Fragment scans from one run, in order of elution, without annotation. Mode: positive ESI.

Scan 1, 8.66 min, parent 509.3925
strong (>30%): 177.0894 509.3951 369.2414 243.0968
medium (5-30%): 98.9823 131.1044 491.4264 369.2965 491.3340 370.2427 492.4290 145.1214 379.2957 239.1383 178.0925 105.0335 383.2485 465.2953 297.2437 371.2397 141.1636 370.2940

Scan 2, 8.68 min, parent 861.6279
strong (>30%): 421.3258
medium (5-30%): 422.3308 425.3554 175.0121 442.3130 423.3317 441.3151
weak (<5%): 419.3191 463.3002 95.0863 302.1557 404.3710 859.5729 377.1997 177.0916 400.3486 424.3580 176.0175 181.0863 337.1056 427.2714 861.6191

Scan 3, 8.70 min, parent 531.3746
strong (>30%): 531.3782
medium (5-30%): 493.3820 494.3913 209.1139 251.0635 120.9671
weak (<5%): 495.3941 265.0757 91.0511 135.1141 529.3559 141.1124 161.0009 391.2158 193.1221 460.6822 163.1142 489.2634 528.3303 122.1021 194.1228 228.1267

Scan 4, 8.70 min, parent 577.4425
strong (>30%): 577.4474 568.9323
medium (5-30%): 569.4360 571.4084 173.1515 569.9368 175.1303 115.1091 233.1740 575.3600 141.1119
weak (<5%): 270.2262 117.0897 563.3970 269.7161 341.2692 571.9072 299.7381 560.5094 231.1942 572.4097 365.1338

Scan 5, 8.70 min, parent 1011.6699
strong (>30%): 1011.6714 699.4427
medium (5-30%): 1007.7175 349.1947 1008.7211 335.2193 685.4647 295.2260 646.4636 703.4796 147.1146 686.4732 353.2250 557.3859 629.4680 1006.7040 1009.7323 700.4500 131.0856 277.2142 701.4547 111.0816

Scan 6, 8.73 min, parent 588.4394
strong (>30%): 313.2367
medium (5-30%): 314.2383 571.4164 201.1094 111.0432 129.0553 459.2964 397.2604 101.0581 295.2239 296.2276 309.1328 241.1761 588.4388 193.0475 315.2393 329.1579 439.2676 572.4283 155.1070 283.2578 211.0604

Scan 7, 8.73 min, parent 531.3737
strong (>30%): 531.3762
weak (<5%): 141.1139 463.2939 251.0654 185.1125 311.2992 516.4748 171.1005 529.3616 160.9933 498.4799 529.4109 162.0647 355.0632 211.1305 123.0794 170.9688 269.1063 301.2717 513.3889 517.3563 120.9683

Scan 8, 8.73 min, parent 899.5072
strong (>30%): 899.5096
medium (5-30%): 463.2921 177.0899 896.7292 441.3062 523.3184 105.0322 175.0152 545.2371 777.4826 442.3192 283.2631 315.1830 896.5411 897.7418 355.2784 895.5491
weak (<5%): 302.1593 623.3043 111.0431 123.0419 897.6334

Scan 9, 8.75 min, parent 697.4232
strong (>30%): 697.4256
medium (5-30%): 177.0915 695.5300 439.3595 381.1543 337.2870 178.0917 694.5944 185.1389 345.1255 121.0980 255.1918
weak (<5%): 251.1206 277.8915 137.0949 387.2413 187.0718 267.1530 352.1772 463.3596 105.0320 296.1451

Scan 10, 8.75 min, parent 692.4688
strong (>30%): 177.0893 353.3024 692.4766 335.2918 377.1942 105.0321
medium (5-30%): 676.4442 354.3092 263.2387 689.4853 657.4177 690.4789 481.3537 689.5250 675.4484 111.0418 658.4509 100.0426 129.0955 178.0914 106.0399 163.0787

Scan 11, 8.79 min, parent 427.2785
strong (>30%): 427.2806
medium (5-30%): 307.2624 308.2629
weak (<5%): 263.2380 245.2223 329.1708 127.0727 309.2707 119.0818 267.2668 410.3449 385.2837 425.2843 123.1147 105.0679 163.1345 177.1616 96.0894 215.1846 95.0846 135.0771 137.0972

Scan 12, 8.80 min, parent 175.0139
strong (>30%): 175.0149
medium (5-30%): 157.0026
weak (<5%): 98.9835 169.9825 166.1858

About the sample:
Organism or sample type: Homo sapiens
Acquired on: maXis
Material: skin swab
Project: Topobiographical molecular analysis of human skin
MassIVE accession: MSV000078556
